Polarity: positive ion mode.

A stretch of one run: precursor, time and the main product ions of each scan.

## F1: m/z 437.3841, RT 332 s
mz,intensity
437.3849,100
157.0975,17
435.3689,11
435.3180,10
435.2736,3
139.0872,3
155.0783,2
111.0497,2
217.0751,2
435.2139,2
419.3060,2
141.0918,1
351.3347,1
97.1001,1
123.0776,1
200.1386,1
173.1194,1
419.1992,1
422.2752,1
109.0686,1
375.2247,1
420.8817,1
434.7969,1
408.0317,1
199.1706,1
143.0781,1
325.3226,1
143.1040,1

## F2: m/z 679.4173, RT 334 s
mz,intensity
679.4182,100
677.3566,16
491.3062,8
676.4081,8
677.4305,7
184.0744,7
492.3151,5
389.2021,4
89.0595,4
87.0444,4
217.1419,4
419.1924,4
677.1034,4
171.0996,4
351.1817,4
99.0432,3
267.1606,3
311.1917,3
133.0799,3
473.3122,3
115.0431,3
193.7726,3
336.3641,3
201.1255,3
153.0962,3
665.4246,3
669.3968,3
663.3831,3

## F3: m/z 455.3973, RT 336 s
mz,intensity
455.3947,100
282.2820,62
157.0948,23
217.1651,18
453.3691,18
97.1019,17
394.3360,17
452.3650,14
133.0822,11
438.3723,11
453.2931,11
453.2529,10
163.1358,10
441.3143,10
113.0715,8
172.1211,8
174.1287,8
309.2003,8
293.2130,8
153.0449,7
159.1201,7
431.2453,7
109.0923,7
154.9748,7
397.8210,7
438.1946,7
126.0665,7
339.1425,7

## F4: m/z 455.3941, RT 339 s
mz,intensity
282.2801,100
455.3960,90
157.0959,43
232.1271,20
453.2949,19
283.2821,15
183.1177,14
437.3380,14
174.1197,13
453.4069,13
452.3596,11
200.1208,11
241.1956,10
352.2805,10
179.1042,10
452.2828,10
219.1462,10
299.1607,10
114.0712,9
149.1275,9
225.1651,9
374.2400,9
147.1150,9
187.1368,9
259.1331,9
284.2050,9
337.2086,9
181.1677,8

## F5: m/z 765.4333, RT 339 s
mz,intensity
765.4368,100
763.4229,21
762.4523,19
763.4764,18
595.3430,13
761.4136,13
243.1468,12
665.4100,12
437.2063,12
495.3632,11
577.3403,10
125.0926,9
227.1522,9
282.2806,9
130.0962,8
407.2741,8
489.9559,8
165.1050,8
226.1730,8
311.3150,8
327.0222,8
569.3323,8
227.1991,8
303.1942,8
519.3145,8
762.9864,8
763.9319,8
177.1205,7

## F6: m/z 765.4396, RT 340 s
mz,intensity
765.4479,100
763.4216,30
763.5062,11
383.2095,10
121.0646,9
609.3881,9
521.2800,8
702.3827,8
762.4055,8
337.2211,7
571.4572,7
744.4439,7
762.4674,7
230.1379,7
213.1451,6
320.1862,6
261.1054,6
309.1717,6
213.1104,6
219.1388,6
263.2444,6
344.2749,6
360.1779,6
184.0739,6
221.1480,6
315.7074,6
131.0687,6
650.7034,6

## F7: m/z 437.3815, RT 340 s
mz,intensity
437.3854,100
157.0955,25
325.3228,9
435.3303,6
394.3416,3
435.2632,3
151.1144,3
139.0866,3
201.1664,2
435.3764,2
158.1000,2
294.2146,2
351.3415,2
107.0715,2
83.0820,2
140.0903,2
248.1353,2
113.0682,2
177.1264,2
435.2039,2
127.1135,2
200.1410,2
350.3038,2
223.0989,1
293.1985,1
380.6761,1
433.6973,1
311.2548,1

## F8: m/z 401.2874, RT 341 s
mz,intensity
401.2878,100
282.2772,21
399.3095,6
399.3593,3
283.2779,3
368.1782,3
264.1158,2
399.2759,2
364.2198,2
399.2105,2
284.2865,2
335.9792,2
155.1085,2
181.0372,2
390.2033,2
342.2400,2
399.2391,2
251.1326,2
399.0381,2
156.1557,1
369.2028,1
83.0421,1
165.9933,1
300.1262,1
338.0032,1
111.0411,1
241.1808,1
319.2965,1

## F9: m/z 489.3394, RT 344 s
mz,intensity
489.3402,100
419.1753,24
401.1660,15
442.1924,14
437.1837,13
487.3132,11
420.1768,6
240.9866,5
277.0082,4
469.3648,4
441.3059,4
383.1592,4
403.1683,4
425.1949,4
251.1484,3
177.1193,3
460.2044,3
482.2915,3
443.1946,3
471.3461,3
215.1357,3
235.1531,3
309.2165,3
359.7875,3
469.2964,3
453.3255,3
474.2811,3
188.0984,3

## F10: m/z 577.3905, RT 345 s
mz,intensity
577.3897,100
575.3513,11
575.3940,7
575.2816,7
123.0784,7
89.0585,5
87.0455,5
416.9745,4
355.2365,4
247.1227,4
275.1748,4
574.3661,4
243.1334,4
267.1557,4
294.2239,4
377.1972,4
314.2781,4
447.2527,4
167.1027,4
177.0922,4
440.2354,4
155.1061,3
521.3593,3
561.3396,3
250.1433,3
139.0732,3
497.2870,3
574.8649,3

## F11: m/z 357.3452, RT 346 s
mz,intensity
282.2787,100
357.3485,39
283.2789,28
149.1327,15
123.1147,11
161.1325,11
315.2837,11
339.2904,11
355.2831,11
97.0982,10
259.0590,10
202.0332,10
247.2391,10
197.0158,10
207.1055,9
331.1866,9
95.0829,8
97.0656,8
277.1963,8
257.0324,8
340.1913,8
119.0827,7
323.2799,7
338.2705,7
349.6891,7
185.0436,7
268.2580,7
131.0956,6

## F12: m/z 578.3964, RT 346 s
mz,intensity
578.4006,100
575.3645,58
275.1593,41
163.1133,38
575.3062,37
97.0993,36
124.0734,36
99.0808,30
349.1054,29
305.2035,27
557.3229,27
133.1054,26
197.1884,26
227.1340,24
419.1838,24
576.3207,24
199.1404,23
275.1239,23
165.0901,22
337.2733,22
147.1144,22
191.0706,22
387.2403,22
393.2070,22
417.2237,22
533.3530,22
123.1157,21
105.0665,20
